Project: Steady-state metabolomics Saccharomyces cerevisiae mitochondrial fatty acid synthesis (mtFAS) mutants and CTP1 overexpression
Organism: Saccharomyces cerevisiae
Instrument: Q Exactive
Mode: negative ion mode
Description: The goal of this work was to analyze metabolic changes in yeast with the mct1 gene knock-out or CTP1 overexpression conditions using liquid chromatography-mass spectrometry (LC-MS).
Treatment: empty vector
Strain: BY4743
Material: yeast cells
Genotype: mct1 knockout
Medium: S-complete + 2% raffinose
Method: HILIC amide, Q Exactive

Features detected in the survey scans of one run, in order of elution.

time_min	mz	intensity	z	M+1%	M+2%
3.21	82.030	7.2e6	-	-	-
3.21	108.057	5.4e6	-	-	-
3.21	134.073	4.6e6	-	-	-
3.21	201.078	4.5e6	-	-	-
3.21	138.067	4.2e6	-	-	-
3.21	81.046	4.0e6	-	-	-
3.21	164.083	2.5e6	-	-	-
3.21	215.094	2.1e6	-	-	-
3.21	218.105	1.9e6	-	-	-
3.21	180.078	1.8e6	-	-	-
3.21	123.068	1.8e6	-	-	-
3.21	193.073	1.6e6	-	-	-
3.21	93.046	1.6e6	-	-	-
3.21	166.062	2.2e6	-	-	-
3.23	135.051	5.8e6	-	-	-
3.23	197.072	1.5e6	-	-	-
3.23	81.046	4.6e6	-	-	-
3.23	92.034	1.9e6	-	-	-
3.23	506.325	1.8e6	-	-	-
3.24	117.046	2.9e6	-	-	-
3.24	170.073	2.6e6	-	-	-
3.24	120.061	1.5e6	-	-	-
3.24	177.078	7.3e6	-	-	-
3.24	198.042	1.9e6	-	-	-
3.24	129.034	1.8e6	-	-	-
3.25	82.030	6.2e6	-	-	-
3.26	87.009	8.2e6	-	-	-
3.26	85.004	6.0e6	-	-	-
3.26	136.892	5.0e6	-	-	-
3.26	117.056	2.4e6	-	-	-
3.26	94.981	2.2e6	-	-	-
3.26	72.993	1.5e6	-	-	-
3.27	339.088	6.1e6	-	-	-
3.27	342.088	5.3e6	-	-	-
3.27	356.103	4.9e6	-	-	-
3.27	257.078	3.7e6	-	-	-
3.27	230.105	3.0e6	-	-	-
3.27	122.073	1.9e6	-	-	-
3.28	332.059	3.6e6	-	-	-
3.28	298.078	1.4e6	-	-	-
3.28	204.053	1.4e6	-	-	-
3.29	199.099	1.6e6	-	-	-
3.31	111.020	7.6e6	-	-	-
3.31	216.089	5.3e6	-	-	-
3.31	174.067	3.8e6	-	-	-
3.31	186.067	1.6e6	-	-	-
3.31	203.094	2.7e6	-	-	-
3.31	176.083	2.6e6	-	-	-
3.31	213.078	2.2e6	-	-	-
3.32	478.294	4.6e6	-	-	-
3.32	82.030	5.5e6	-	-	-
3.32	139.052	1.8e6	-	-	-
3.33	479.297	1.3e6	-	-	-
3.35	136.892	4.2e6	-	-	-
3.36	146.073	9.8e6	-	-	-
3.36	133.052	9.8e6	-	-	-
3.36	82.041	6.5e6	-	-	-
3.36	82.030	6.3e6	-	-	-
3.36	110.036	5.7e6	-	-	-
3.36	133.060	3.1e6	-	-	-
3.36	106.045	2.9e6	-	-	-
3.36	96.009	2.4e6	-	-	-
3.36	127.052	1.5e6	-	-	-
3.38	82.030	6.8e6	-	-	-
3.38	131.062	2.1e6	-	-	-
3.38	98.036	1.3e6	-	-	-
3.39	219.089	1.5e6	-	-	-
3.40	185.083	7.0e6	-	-	-
3.40	241.084	3.9e6	-	-	-
3.40	118.005	2.5e6	-	-	-
3.40	129.046	2.3e6	-	-	-
3.40	94.005	1.6e6	-	-	-
3.40	106.045	3.2e6	-	-	-
3.40	106.037	2.1e6	-	-	-
3.40	120.061	1.6e6	-	-	-
3.41	134.895	9.9e6	-	-	-
3.41	136.892	3.0e6	-	-	-
3.42	156.032	1.4e6	-	-	-
3.42	145.016	1.7e6	-	-	-
3.43	82.041	5.1e6	-	-	-
3.43	151.063	1.7e6	-	-	-
3.44	106.045	2.1e6	-	-	-
3.47	82.030	6.8e6	-	-	-
3.47	82.041	6.5e6	-	-	-
3.47	81.046	4.6e6	-	-	-
3.47	147.057	2.2e6	-	-	-
3.49	106.046	1.4e6	-	-	-
3.49	82.030	7.0e6	-	-	-
3.50	82.041	6.0e6	-	-	-
3.52	134.895	3.6e6	-	-	-
3.54	107.038	3.1e6	-	-	-
3.55	97.005	2.6e6	-	-	-
3.55	81.046	3.5e6	-	-	-
3.56	110.036	5.0e6	-	-	-
3.56	106.045	3.5e6	-	-	-
3.56	131.041	3.0e6	-	-	-
3.56	108.040	2.1e6	-	-	-
3.56	84.029	1.8e6	-	-	-
3.56	129.033	1.7e6	-	-	-
3.56	124.015	1.7e6	-	-	-
3.56	134.040	1.6e6	-	-	-
3.56	82.041	5.7e6	-	-	-
3.56	108.021	3.8e6	-	-	-
3.56	121.028	3.6e6	-	-	-
3.56	117.021	3.5e6	-	-	-
3.56	130.046	3.2e6	-	-	-
3.56	141.021	2.7e6	-	-	-
3.56	118.005	2.4e6	-	-	-
3.56	130.029	1.4e6	-	-	-
3.58	255.233	1.5e6	-	-	-
3.59	106.046	1.4e6	-	-	-
3.59	82.041	6.4e6	-	-	-
3.59	81.046	3.6e6	-	-	-
3.60	291.111	2.0e6	-	-	-
3.60	151.099	2.0e6	-	-	-
3.60	305.127	1.6e6	-	-	-
3.60	279.111	1.4e6	-	-	-
3.63	148.063	3.6e6	-	-	-
3.63	134.047	2.2e6	-	-	-
3.63	151.063	2.0e6	-	-	-
3.63	215.105	1.9e6	-	-	-
3.63	191.094	3.0e6	-	-	-
3.63	190.062	2.2e6	-	-	-
3.63	177.042	2.1e6	-	-	-
3.63	179.058	2.0e6	-	-	-
3.63	253.121	1.9e6	-	-	-
3.63	257.116	1.9e6	-	-	-
3.63	149.083	1.8e6	-	-	-
3.63	217.073	1.8e6	-	-	-
3.63	294.111	1.6e6	-	-	-
3.63	244.084	1.5e6	-	-	-
3.63	242.068	1.5e6	-	-	-
3.63	265.120	1.4e6	-	-	-
3.63	270.111	1.4e6	-	-	-
3.63	293.127	1.4e6	-	-	-
3.63	175.026	1.4e6	-	-	-
3.63	271.095	1.3e6	-	-	-
3.63	215.069	1.7e6	-	-	-
3.63	283.095	1.3e6	-	-	-
3.63	201.042	1.3e6	-	-	-
3.64	82.041	5.0e6	-	-	-
3.64	118.005	2.3e6	-	-	-
3.64	94.005	1.7e6	-	-	-
3.64	256.084	1.6e6	-	-	-
3.64	224.058	1.4e6	-	-	-
3.65	124.015	2.0e6	-	-	-
3.65	130.029	1.5e6	-	-	-
3.65	121.028	3.8e6	-	-	-
3.66	134.047	1.4e6	-	-	-
3.66	182.047	6.5e6	-	-	-
3.66	82.030	6.4e6	-	-	-
3.66	82.041	6.4e6	-	-	-
3.66	115.030	5.4e6	-	-	-
3.66	107.038	4.2e6	-	-	-
3.66	197.083	3.4e6	1	21	-
3.66	132.040	3.2e6	1	16	-
3.66	97.005	2.4e6	-	-	-
3.66	151.063	1.6e6	-	-	-
3.66	90.013	1.5e6	-	-	-
3.68	150.056	5.7e6	-	-	-
3.68	134.047	1.4e6	-	-	-
3.72	150.067	9.2e6	-	-	-
3.72	96.057	7.9e6	-	-	-
3.72	82.030	7.3e6	-	-	-
3.72	82.041	6.9e6	-	-	-
3.72	81.046	4.5e6	-	-	-
3.72	134.060	3.7e6	-	-	-
3.72	121.028	3.6e6	-	-	-
3.72	151.063	1.8e6	-	-	-
3.72	124.015	1.6e6	-	-	-
3.72	136.892	7.5e6	-	-	-
3.72	166.051	2.3e6	-	-	-
3.72	134.047	1.6e6	-	-	-
3.75	108.046	1.4e6	-	-	-
3.76	82.041	4.4e6	-	-	-
3.77	82.030	7.4e6	-	-	-
3.77	106.038	6.4e6	-	-	-
3.77	106.038	5.0e6	-	-	-
3.77	106.036	2.9e6	-	-	-
3.77	95.062	1.4e6	-	-	-
3.77	143.049	1.3e6	-	-	-
3.77	108.021	4.8e6	-	-	-
3.77	121.028	3.7e6	-	-	-
3.77	97.005	2.8e6	-	-	-
3.77	185.071	2.2e6	-	-	-
3.77	209.058	1.8e6	-	-	-
3.77	121.056	1.7e6	-	-	-
3.77	133.056	1.5e6	-	-	-
3.78	131.041	3.4e6	-	-	-
3.78	141.021	2.9e6	-	-	-
3.78	144.044	2.8e6	-	-	-
3.78	238.085	2.3e6	-	-	-
3.78	118.005	2.3e6	-	-	-
3.78	198.042	1.7e6	-	-	-
3.78	130.029	1.5e6	-	-	-
3.78	145.016	1.5e6	-	-	-
3.78	136.892	9.0e6	-	-	-
3.78	192.034	4.8e6	1	15	-
3.78	135.895	3.7e6	-	-	-
3.78	112.986	1.4e6	-	-	-
